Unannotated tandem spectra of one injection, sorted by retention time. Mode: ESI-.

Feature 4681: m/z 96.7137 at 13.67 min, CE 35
79.9562 / 100

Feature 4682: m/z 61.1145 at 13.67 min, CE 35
60.9919 / 100

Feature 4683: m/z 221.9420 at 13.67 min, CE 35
218.9185 / 100
109.8932 / 94
60.9377 / 94
114.1243 / 91
113.1160 / 91
103.0967 / 88

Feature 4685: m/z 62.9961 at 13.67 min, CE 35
62.9961 / 100
60.9919 / 1

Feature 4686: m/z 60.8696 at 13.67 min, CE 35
60.9919 / 100

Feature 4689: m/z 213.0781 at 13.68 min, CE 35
213.0782 / 100
64.9690 / 46
149.1156 / 32
147.0999 / 19
63.9612 / 17
93.0527 / 9
142.0041 / 7
92.0494 / 6
136.0427 / 6
141.0006 / 4
157.0151 / 4
156.0117 / 3
137.0463 / 3
65.9684 / 3
148.1123 / 2
146.0968 / 1
134.0271 / 1
94.0368 / 1

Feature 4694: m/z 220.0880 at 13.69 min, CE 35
187.2543 / 100
97.8461 / 96
117.7357 / 95
131.1973 / 95
97.3059 / 94
61.8719 / 93
95.6048 / 88
57.5220 / 86
114.8971 / 81
104.5452 / 79
131.3163 / 76

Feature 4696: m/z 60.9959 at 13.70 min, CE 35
60.9919 / 100

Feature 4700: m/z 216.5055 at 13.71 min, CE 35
96.9589 / 100
136.9391 / 33

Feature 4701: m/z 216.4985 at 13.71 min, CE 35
96.9589 / 100
136.9391 / 28

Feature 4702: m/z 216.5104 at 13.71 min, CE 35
96.9589 / 100
136.9391 / 30

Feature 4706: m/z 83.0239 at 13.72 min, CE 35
83.0239 / 100
68.0004 / 3
76.9282 / 2

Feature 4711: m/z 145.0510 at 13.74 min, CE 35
118.0399 / 100
145.0509 / 16
109.7068 / 11
142.5364 / 10
59.3635 / 9
121.1682 / 9
102.9547 / 8

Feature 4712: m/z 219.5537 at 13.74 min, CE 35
68.9423 / 100
183.1754 / 95
69.0301 / 87
153.1571 / 87
180.9564 / 85

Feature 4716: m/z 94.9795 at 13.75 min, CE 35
76.9688 / 100
94.9794 / 48

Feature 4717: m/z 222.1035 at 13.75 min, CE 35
123.1970 / 100
56.2768 / 97
73.5433 / 97
180.5572 / 94
74.3901 / 94
69.9546 / 92
153.2627 / 85

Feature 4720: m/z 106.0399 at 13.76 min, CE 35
106.0399 / 100
65.0133 / 18
64.0180 / 14
59.9953 / 1
81.0280 / 1
83.8760 / 1

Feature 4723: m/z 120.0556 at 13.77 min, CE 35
120.0556 / 100
65.0131 / 7
65.0651 / 6

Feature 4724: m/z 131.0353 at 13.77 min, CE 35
131.0352 / 100
89.0134 / 46
65.0132 / 26
87.0439 / 14
100.9272 / 6
53.0437 / 6

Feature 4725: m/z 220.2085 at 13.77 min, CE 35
62.0466 / 100
96.0162 / 92
113.0881 / 90
143.0279 / 89

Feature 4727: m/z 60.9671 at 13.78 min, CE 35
60.9918 / 100

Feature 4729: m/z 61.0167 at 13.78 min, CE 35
60.9919 / 100

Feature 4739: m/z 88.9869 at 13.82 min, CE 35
60.9919 / 100
88.9868 / 69
59.0126 / 32
70.0450 / 17

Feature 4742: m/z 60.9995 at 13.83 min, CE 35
60.9918 / 100

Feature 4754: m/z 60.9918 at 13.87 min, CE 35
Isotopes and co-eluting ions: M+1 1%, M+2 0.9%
60.9918 / 100

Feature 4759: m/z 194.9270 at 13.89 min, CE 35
96.9589 / 100

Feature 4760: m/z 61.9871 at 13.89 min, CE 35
61.9872 / 100
61.9951 / 22

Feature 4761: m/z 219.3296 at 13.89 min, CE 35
206.8164 / 100
206.8062 / 89
116.0462 / 86
153.1741 / 86
199.2062 / 85
117.1401 / 75
132.8604 / 75

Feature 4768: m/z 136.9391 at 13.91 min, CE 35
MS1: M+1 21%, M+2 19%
136.9390 / 100

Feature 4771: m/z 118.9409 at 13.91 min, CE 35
118.9409 / 100
95.9511 / 28

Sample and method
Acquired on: Thermo Scientific Q Exactive
Run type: pooled QC
Sample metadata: Pooled; dilution factor: 1; has internal standards: FALSE; lc column type: HILIC; material: Suspended Marine Particulate Matter
Study: Glycine betaine uptake and metabolism in marine microbial communities
Accession: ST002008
